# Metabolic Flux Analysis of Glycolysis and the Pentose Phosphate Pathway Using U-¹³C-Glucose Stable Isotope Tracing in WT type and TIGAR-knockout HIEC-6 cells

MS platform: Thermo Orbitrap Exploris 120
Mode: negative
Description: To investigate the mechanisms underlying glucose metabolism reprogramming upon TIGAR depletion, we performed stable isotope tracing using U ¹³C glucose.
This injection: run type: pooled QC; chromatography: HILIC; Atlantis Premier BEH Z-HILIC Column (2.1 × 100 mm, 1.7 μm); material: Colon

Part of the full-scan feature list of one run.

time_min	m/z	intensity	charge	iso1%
1.13	144.8664	3.2e5	-	-
1.13	136.8917	3.0e5	-	-
1.13	118.9269	1.4e5	-	-
1.13	174.8289	3.2e4	-	-
1.14	209.1547	3.8e5	-	-
1.14	114.9345	2.4e5	-	-
1.14	119.0170	1.1e5	-	-
1.14	112.0517	1.9e5	-	-
1.14	134.8650	2.9e4	-	-
1.15	165.8373	2.7e5	-	-
1.15	190.8592	3.0e5	-	-
1.16	73.0295	3.2e5	-	-
1.16	136.8920	2.7e5	-	-
1.17	163.8403	2.7e5	-	-
1.17	154.9474	4.4e5	-	-
1.17	201.0254	2.3e5	-	-
1.18	73.0295	3.0e5	-	-
1.19	114.9345	2.1e5	-	-
1.20	190.8592	2.9e5	-	-
1.20	163.8403	2.8e5	-	-
1.20	294.1790	4.9e4	-	-
1.20	411.9020	2.9e4	-	-
1.21	165.8373	2.7e5	-	-
1.22	85.0043	2.9e5	-	-
1.22	163.8403	2.8e5	-	-
1.22	143.8949	3.0e4	-	-
1.23	253.1446	2.1e5	-	-
1.23	120.0316	1.4e5	-	-
1.23	234.9808	3.2e4	-	-
1.23	127.8895	2.8e4	-	-
1.24	189.8719	2.8e4	-	-
1.24	196.9102	2.7e4	-	-
1.25	174.8289	3.5e4	-	-
1.26	73.0295	3.0e5	1	5
1.26	201.0255	2.5e5	-	-
1.27	190.8593	2.9e5	-	-
1.27	163.8403	2.7e5	-	-
1.27	146.8634	2.1e5	-	-
1.27	223.0373	8.2e4	-	-
1.28	192.9585	4.3e4	-	-
1.28	146.0248	2.9e4	-	-
1.29	118.9269	1.3e5	-	-
1.30	114.9493	1.3e5	-	-
1.30	73.0295	2.7e5	-	-
1.30	201.0255	2.4e5	-	-
1.31	85.0295	8.3e4	-	-
1.31	196.9027	3.8e4	-	-
1.31	174.8291	4.5e4	-	-
1.31	101.0608	2.2e5	-	-
1.32	163.8403	2.4e5	-	-
1.33	161.9136	1.8e5	-	-
1.34	201.0255	2.7e5	-	-
1.34	112.9856	2.0e5	-	-
1.34	118.9269	1.2e5	-	-
1.35	191.9838	2.4e5	-	-
1.35	174.8290	3.6e4	-	-
1.35	272.9440	3.1e4	-	-
1.37	71.0139	3.1e4	-	-
1.38	119.9470	2.6e5	-	-
1.38	120.0316	1.5e5	-	-
1.39	201.0255	2.7e5	-	-
1.40	146.8634	1.8e5	-	-
1.41	116.9310	2.9e4	-	-
1.42	161.9136	1.7e5	-	-
1.42	235.9794	6.6e4	-	-
1.43	112.0517	2.0e5	-	-
1.43	121.0295	9.7e4	-	-
1.43	192.9585	4.9e4	-	-
1.44	154.9474	4.0e5	-	-
1.44	73.0295	2.8e5	-	-
1.44	118.9269	1.1e5	-	-
1.45	112.9856	1.7e5	-	-
1.47	174.8291	3.5e4	-	-
1.48	117.9287	4.2e5	-	-
1.48	213.9263	8.4e4	-	-
1.49	191.9838	2.5e5	-	-
1.49	235.9794	5.5e4	-	-
1.51	73.0295	2.6e5	-	-
1.52	161.9136	1.6e5	-	-
1.53	235.9790	7.2e4	1	21
1.54	116.9725	1.6e5	-	-
1.54	504.2636	3.3e4	-	-
1.54	191.9838	2.5e5	-	-
1.54	78.9189	7.3e4	-	-
1.55	201.0255	3.2e5	-	-
1.55	488.8384	2.8e4	-	-
1.55	118.9695	6.4e4	-	-
1.55	212.9268	4.3e4	-	-
1.56	101.0608	2.1e5	-	-
1.56	192.9585	4.3e4	-	-
1.56	118.9269	1.1e5	-	-
1.57	136.8920	1.9e5	-	-
1.57	143.9914	1.8e5	-	-
1.57	201.0255	3.3e5	-	-
1.58	190.8593	3.0e5	-	-
1.58	162.9399	5.1e4	-	-
1.58	213.9059	3.2e4	-	-
1.59	158.9393	4.2e5	-	-
1.59	144.8664	3.3e5	-	-
1.59	218.8757	7.5e4	-	-
1.59	236.8066	4.7e4	-	-
1.59	263.8256	3.3e4	-	-
1.59	206.9745	3.1e4	-	-
1.59	161.9136	3.5e5	-	-
1.59	190.8593	3.3e5	-	-
1.59	173.8824	2.9e5	-	-
1.59	152.9114	2.9e5	-	-
1.59	146.8634	2.2e5	-	-
1.59	125.8924	2.2e5	-	-
1.59	209.9491	2.1e5	1	17
1.59	247.8923	2.1e5	-	-
1.59	134.0472	1.3e5	-	-
1.59	225.9266	1.3e5	-	-
1.59	219.9775	1.1e5	-	-
1.59	238.9481	1.0e5	-	-
1.59	197.9064	1.0e5	-	-
1.59	240.9248	9.7e4	-	-
1.59	222.9521	8.7e4	-	-
1.59	241.9227	7.8e4	-	-
1.59	197.8522	7.7e4	-	-
1.59	249.8921	6.4e4	-	-
1.59	236.8417	6.0e4	-	-
1.59	235.8438	5.6e4	-	-
1.59	199.9018	5.4e4	-	-
1.59	231.9435	5.1e4	-	-
1.59	242.9204	4.7e4	-	-
1.59	195.9298	4.0e4	-	-
1.60	216.8804	2.5e5	-	-
1.60	219.8753	2.2e5	-	-
1.60	106.9185	1.2e5	-	-
1.60	127.8895	6.0e4	-	-
1.60	220.8730	5.5e4	-	-
1.60	373.8976	4.5e4	-	-
1.60	261.8277	4.3e4	-	-
1.60	170.8875	3.8e4	-	-
1.60	204.0000	3.1e4	-	-
1.60	215.8348	2.8e4	-	-
1.61	101.0608	1.9e5	-	-
1.61	85.0295	1.1e5	-	-
1.62	117.9287	3.4e5	-	-
1.62	129.0194	5.0e4	-	-
1.62	112.9856	1.9e5	-	-
1.62	192.8563	1.3e5	-	-
1.63	174.8289	3.9e4	-	-
1.64	273.9373	3.1e4	-	-
1.64	192.9585	4.9e4	-	-
1.65	117.9287	3.4e5	-	-
1.65	154.9474	3.2e5	-	-
1.66	170.8332	1.8e5	-	-
1.67	172.9579	2.5e5	-	-
1.67	161.9136	1.4e5	-	-
1.67	453.9029	2.9e4	-	-
1.67	435.9465	7.5e4	-	-
1.67	114.9201	2.7e4	-	-
1.68	117.9287	3.3e5	-	-
1.69	305.9788	2.8e4	-	-
1.70	73.0295	2.3e5	-	-
1.70	293.1798	3.7e4	-	-
1.70	101.0608	1.9e5	-	-
1.71	117.9287	3.3e5	-	-
1.71	314.9314	3.3e4	-	-
1.72	160.9359	2.9e5	-	-
1.72	159.9392	1.9e5	-	-
1.72	230.9294	3.4e4	-	-
1.72	143.9914	2.3e5	-	-
1.72	211.9193	2.0e5	-	-
1.74	192.9585	5.2e4	-	-
1.74	141.9286	2.8e4	-	-
1.75	117.9287	3.0e5	-	-
1.76	375.9254	6.2e4	-	-
1.76	196.9028	2.8e4	-	-
1.77	190.9860	1.0e5	-	-
1.77	465.8587	4.1e4	-	-
1.78	116.9725	2.0e5	-	-
1.79	112.9856	1.6e5	-	-
1.80	192.9585	5.0e4	-	-
1.81	134.8947	4.2e5	-	-
1.81	112.9856	1.6e5	-	-
1.82	212.0751	1.4e5	-	-
1.82	490.8929	3.0e4	-	-
1.82	368.9106	2.9e4	-	-
1.82	134.8947	3.5e5	-	-
1.83	117.9287	2.7e5	-	-
1.83	190.9859	1.3e5	-	-
1.84	159.9392	1.7e5	-	-
1.86	212.0751	1.3e5	-	-
1.86	466.8564	4.2e4	1	45
1.86	235.9795	1.0e5	-	-
1.87	159.9450	2.8e4	-	-
1.88	369.9087	5.2e4	-	-
1.88	489.8948	3.1e4	-	-
1.90	134.8947	3.8e5	-	-
1.90	119.9470	1.8e5	-	-
1.90	353.9308	4.4e4	-	-
1.90	235.9656	2.9e4	-	-
1.90	570.8418	2.8e4	-	-
1.90	190.9859	1.3e5	-	-
1.91	134.0472	1.4e5	-	-
1.92	170.8332	2.0e5	-	-
1.92	168.8362	1.4e5	-	-
